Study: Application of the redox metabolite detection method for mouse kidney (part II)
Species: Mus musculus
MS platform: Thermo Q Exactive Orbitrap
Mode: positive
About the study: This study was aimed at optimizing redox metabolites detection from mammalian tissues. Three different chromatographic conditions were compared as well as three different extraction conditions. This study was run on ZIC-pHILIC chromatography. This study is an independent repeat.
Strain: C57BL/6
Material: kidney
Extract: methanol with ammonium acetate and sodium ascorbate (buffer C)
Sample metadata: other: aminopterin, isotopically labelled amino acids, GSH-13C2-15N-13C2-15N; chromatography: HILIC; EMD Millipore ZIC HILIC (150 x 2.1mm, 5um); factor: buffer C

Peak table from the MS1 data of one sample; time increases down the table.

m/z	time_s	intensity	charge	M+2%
263.054	597	4.2e5	-	-
252.108	597	3.4e5	-	-
184.044	597	2.7e5	-	-
115.123	597	2.5e5	-	-
157.133	597	2.4e5	-	-
364.073	597	2.3e5	-	-
329.182	597	1.7e5	-	-
388.998	597	1.5e5	-	-
353.121	597	1.2e5	-	-
292.114	598	9.5e5	-	-
210.196	598	8.6e5	-	-
182.165	598	6.8e5	-	-
356.087	598	6.6e5	-	-
345.105	598	6.1e5	-	-
190.047	598	5.2e5	-	-
611.103	598	4.3e5	-	-
416.053	598	2.2e5	-	-
200.164	598	1.7e5	-	-
216.985	598	1.6e5	-	-
238.099	598	1.6e5	-	-
97.028	598	9.1e4	-	-
218.150	600	1.0e6	1	-
345.035	600	6.2e5	-	-
355.074	600	5.7e5	-	-
622.033	600	4.3e5	-	-
328.125	600	4.1e5	-	-
275.160	600	4.0e5	-	-
367.017	600	3.2e5	-	-
250.998	600	3.0e5	-	-
253.008	600	2.5e5	-	-
855.066	600	2.5e5	-	-
302.063	600	2.5e5	-	-
315.129	600	1.9e5	-	-
239.069	600	1.7e5	-	-
243.109	600	1.6e5	-	-
113.071	600	1.5e5	-	-
172.116	600	1.4e5	-	-
164.074	600	1.2e5	-	-
218.078	602	7.7e5	-	-
250.092	602	5.2e5	-	-
